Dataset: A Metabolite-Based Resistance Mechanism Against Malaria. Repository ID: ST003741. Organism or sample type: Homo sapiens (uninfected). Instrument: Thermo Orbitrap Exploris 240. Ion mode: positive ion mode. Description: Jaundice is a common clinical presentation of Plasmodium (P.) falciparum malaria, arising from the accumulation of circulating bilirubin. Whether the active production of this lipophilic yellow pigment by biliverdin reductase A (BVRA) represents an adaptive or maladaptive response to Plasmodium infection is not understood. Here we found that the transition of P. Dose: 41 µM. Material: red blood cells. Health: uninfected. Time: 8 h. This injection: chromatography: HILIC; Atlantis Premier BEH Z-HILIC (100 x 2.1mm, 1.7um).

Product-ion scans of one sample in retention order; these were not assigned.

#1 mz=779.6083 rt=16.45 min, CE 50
mz,intensity
789.974,73
910.264,74
913.499,100
913.908,80

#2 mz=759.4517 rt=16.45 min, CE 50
mz,intensity
718.779,53
756.402,100

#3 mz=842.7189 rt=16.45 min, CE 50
mz,intensity
843.612,100
1659.274,70

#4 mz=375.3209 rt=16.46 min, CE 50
mz,intensity
52.905,82
69.549,89
91.445,87
94.226,100
94.262,84
119.514,85
190.111,96

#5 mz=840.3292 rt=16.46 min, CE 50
mz,intensity
110.071,100
120.081,24
129.102,40
344.930,17

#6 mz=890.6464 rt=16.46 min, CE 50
mz,intensity
467.188,47
484.292,47
542.641,54
553.313,54
767.433,100
768.463,55
866.512,74

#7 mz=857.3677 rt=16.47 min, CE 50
mz,intensity
524.530,75
573.348,60
789.985,100
797.352,77
854.507,85

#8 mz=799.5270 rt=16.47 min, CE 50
mz,intensity
467.194,100
647.354,61
654.356,80

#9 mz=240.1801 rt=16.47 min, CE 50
mz,intensity
75.318,73
78.872,82
80.605,71
84.975,79
96.271,88
101.386,85
114.988,71
228.422,100

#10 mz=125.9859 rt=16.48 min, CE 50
mz,intensity
54.947,30
84.960,52
108.045,100

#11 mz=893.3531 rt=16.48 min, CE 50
mz,intensity
637.209,68
637.336,93
654.352,100

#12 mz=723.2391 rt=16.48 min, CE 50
mz,intensity
702.069,100

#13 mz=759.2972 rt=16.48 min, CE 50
mz,intensity
1051.078,99
1246.635,87
3345.863,100

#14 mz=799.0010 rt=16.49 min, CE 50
mz,intensity
796.892,100

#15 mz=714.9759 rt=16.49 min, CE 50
mz,intensity
435.558,100

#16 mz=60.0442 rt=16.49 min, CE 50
mz,intensity
42.034,1
43.018,36
44.006,1
60.044,100

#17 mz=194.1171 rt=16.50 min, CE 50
mz,intensity
58.065,33
107.049,25
135.044,100
194.118,61

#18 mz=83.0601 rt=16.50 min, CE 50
mz,intensity
42.034,100
83.060,29

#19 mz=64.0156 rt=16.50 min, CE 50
mz,intensity
40.670,100

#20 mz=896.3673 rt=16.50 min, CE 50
mz,intensity
546.663,100

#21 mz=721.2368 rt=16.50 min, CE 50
mz,intensity
84.081,97
86.096,56
110.072,100
129.103,44
555.814,31

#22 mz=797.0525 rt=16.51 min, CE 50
mz,intensity
654.360,100
730.403,91
789.365,75

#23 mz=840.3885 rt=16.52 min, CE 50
mz,intensity
472.589,86
753.385,100

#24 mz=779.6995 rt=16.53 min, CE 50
mz,intensity
689.989,54
725.934,100

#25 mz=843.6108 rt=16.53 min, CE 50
mz,intensity
843.509,91
888.780,92
1114.256,100
1147.186,66

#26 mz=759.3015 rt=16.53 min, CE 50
mz,intensity
686.415,100

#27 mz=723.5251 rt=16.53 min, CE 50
mz,intensity
636.823,100

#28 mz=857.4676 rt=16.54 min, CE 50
mz,intensity
725.926,100
726.431,96
789.988,85

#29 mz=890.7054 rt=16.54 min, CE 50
mz,intensity
654.358,51
655.354,41
726.387,40
767.451,100
820.491,48

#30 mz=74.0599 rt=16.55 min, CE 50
mz,intensity
46.065,100
74.060,10

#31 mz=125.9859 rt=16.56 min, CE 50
mz,intensity
60.926,36
84.960,43
108.045,100

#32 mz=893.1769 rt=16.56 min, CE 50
mz,intensity
625.853,100

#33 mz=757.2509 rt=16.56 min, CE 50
mz,intensity
414.040,77
477.188,83
536.271,100
548.757,72
583.429,73
645.742,95
654.348,83
679.137,75
710.537,89
714.994,77
717.087,73
737.645,79

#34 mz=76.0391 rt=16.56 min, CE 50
mz,intensity
41.572,44
60.381,45
61.412,45
76.039,100

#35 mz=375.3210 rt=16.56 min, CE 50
mz,intensity
155.806,100
172.110,90
192.075,94
298.797,100

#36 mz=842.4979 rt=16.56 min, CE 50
mz,intensity
500.918,100

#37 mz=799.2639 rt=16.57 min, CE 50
mz,intensity
427.055,86
477.196,81
528.275,88
685.885,100

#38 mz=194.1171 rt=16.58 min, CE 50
mz,intensity
58.065,20
107.049,15
135.044,100
194.117,68

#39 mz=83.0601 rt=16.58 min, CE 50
mz,intensity
42.034,100
83.060,31

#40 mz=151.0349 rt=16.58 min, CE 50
mz,intensity
41.923,31
45.952,29
70.980,65
84.011,75
88.991,38
102.022,32
130.017,100

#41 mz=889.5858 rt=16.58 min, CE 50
mz,intensity
110.071,100
120.081,44
199.180,29
303.372,30
521.758,32

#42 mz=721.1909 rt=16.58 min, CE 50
mz,intensity
83.061,35
84.081,51
86.096,29
110.071,100
120.081,27
129.102,30
214.850,29
289.988,32

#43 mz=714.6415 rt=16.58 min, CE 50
mz,intensity
901.534,84
1058.136,92
2950.166,100

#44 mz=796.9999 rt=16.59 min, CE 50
mz,intensity
403.771,76
761.214,100

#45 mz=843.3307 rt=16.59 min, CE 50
mz,intensity
843.663,81
1102.229,99
5092.738,100

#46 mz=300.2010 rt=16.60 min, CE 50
mz,intensity
55.980,91
107.595,100
212.225,88
269.596,93

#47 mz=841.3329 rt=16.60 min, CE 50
mz,intensity
447.744,35
453.212,41
528.261,42
531.282,53
553.307,49
554.278,44
654.354,56
749.438,47
767.445,100
811.428,42
839.496,54

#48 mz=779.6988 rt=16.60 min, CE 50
mz,intensity
761.585,100

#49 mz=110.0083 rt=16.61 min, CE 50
mz,intensity
48.344,71
56.607,100
92.002,79
93.513,83

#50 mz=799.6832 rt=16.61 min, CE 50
mz,intensity
504.995,90
576.638,85
767.450,100
778.437,88

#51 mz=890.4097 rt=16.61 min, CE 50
mz,intensity
607.324,54
654.358,100
767.436,61

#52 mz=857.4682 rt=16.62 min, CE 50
mz,intensity
480.758,59
854.000,100

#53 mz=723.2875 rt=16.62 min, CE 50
mz,intensity
723.194,100
1594.468,59

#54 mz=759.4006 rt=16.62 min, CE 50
mz,intensity
403.174,90
742.389,100

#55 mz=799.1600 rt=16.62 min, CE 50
mz,intensity
793.685,100

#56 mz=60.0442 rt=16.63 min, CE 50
mz,intensity
42.034,2
43.018,36
60.044,100

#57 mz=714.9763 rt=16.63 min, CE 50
mz,intensity
777.269,72
831.108,85
3761.452,78
5046.008,100

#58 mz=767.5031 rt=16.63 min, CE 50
mz,intensity
86.096,100
110.071,91
110.872,56
129.102,75
176.837,46
354.293,49
475.326,55
499.269,59
658.988,48
659.481,56

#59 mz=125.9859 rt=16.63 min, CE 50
mz,intensity
44.025,41
50.913,35
84.960,63
108.045,100
117.838,41

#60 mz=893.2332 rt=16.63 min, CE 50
mz,intensity
450.241,72
767.439,100
